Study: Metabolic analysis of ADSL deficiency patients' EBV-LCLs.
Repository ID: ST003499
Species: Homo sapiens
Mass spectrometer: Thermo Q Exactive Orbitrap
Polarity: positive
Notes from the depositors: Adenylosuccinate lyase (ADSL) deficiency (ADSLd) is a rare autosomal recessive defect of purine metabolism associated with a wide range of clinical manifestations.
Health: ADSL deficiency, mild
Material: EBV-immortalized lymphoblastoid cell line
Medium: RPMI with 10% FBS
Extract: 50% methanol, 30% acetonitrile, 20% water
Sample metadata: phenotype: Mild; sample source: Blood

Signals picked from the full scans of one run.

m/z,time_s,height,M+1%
111.067,597,2.7e5,-
138.055,597,2.0e5,-
188.092,597,2.0e5,-
117.066,597,1.7e5,-
204.087,597,1.7e5,-
271.166,597,1.6e5,-
259.955,597,1.4e5,-
216.123,597,1.2e5,-
316.162,597,1.0e5,-
105.954,597,1.0e5,-
86.096,597,9.7e4,-
175.108,597,9.5e4,-
496.421,597,8.9e4,-
270.181,597,8.7e4,-
191.093,597,8.5e4,-
309.204,597,7.6e4,-
261.121,598,3.1e5,-
240.142,598,2.8e5,-
176.092,598,2.3e5,-
253.180,598,2.0e5,-
365.079,598,1.9e5,-
185.092,598,1.2e5,-
180.102,598,1.2e5,-
239.089,598,1.1e5,-
430.071,598,1.1e5,-
218.102,598,9.8e4,-
335.158,598,9.7e4,-
191.128,598,9.5e4,-
167.107,598,9.3e4,-
130.123,598,9.0e4,-
127.098,598,8.9e4,-
226.107,598,8.5e4,-
179.107,598,7.5e4,-
183.102,598,7.4e4,-
274.910,598,7.3e4,-
234.918,599,1.9e5,-
244.118,599,1.4e5,-
246.134,599,1.1e5,-
171.105,599,1.0e5,-
158.118,599,1.0e5,-
226.068,599,9.8e4,-
432.068,599,9.4e4,-
212.013,599,9.2e4,-
174.992,599,8.4e4,-
162.076,599,7.3e4,-
174.076,601,9.3e4,-
169.134,601,8.5e4,-
198.185,601,8.1e4,-
227.139,601,7.6e4,-
86.060,602,6.8e5,-
375.199,602,2.1e5,-
333.169,602,1.7e5,-
167.082,602,1.6e5,-
210.170,602,1.4e5,-
156.102,602,1.4e5,-
254.139,602,1.3e5,-
140.071,602,1.2e5,-
128.107,602,1.1e5,-
174.113,602,1.0e5,-
237.170,602,9.9e4,-
232.040,602,9.8e4,-
348.029,602,9.3e4,-
251.175,602,9.2e4,-
267.159,602,9.0e4,-
217.130,603,3.3e5,-
212.065,603,2.3e5,-
171.061,603,2.0e5,-
253.015,603,1.6e5,-
248.035,603,1.5e5,-
447.160,603,1.2e5,-
162.985,603,1.0e5,-
187.999,603,9.8e4,-
188.128,603,9.5e4,-
212.123,603,7.9e4,-
213.022,604,2.9e5,-
231.033,604,1.7e5,-
332.999,604,1.6e5,-
151.033,604,1.3e5,-
72.081,604,1.2e5,-
128.082,604,1.1e5,-
168.069,604,1.1e5,-
112.087,606,3.5e5,-
656.252,606,2.5e5,-
340.123,606,1.8e5,-
359.091,607,6.5e5,-
147.052,607,2.9e5,-
810.132,607,2.6e5,-
192.040,607,2.4e5,-
443.117,607,2.0e5,-
107.060,607,9.5e4,-
263.074,607,9.5e4,-
527.142,608,7.1e5,-
152.047,608,2.7e5,-
112.039,608,2.4e5,-
346.032,608,2.3e5,-
570.178,608,2.1e5,-
516.150,608,2.0e5,-
382.200,608,1.9e5,-
461.139,608,7.8e4,-
130.056,609,7.4e5,-
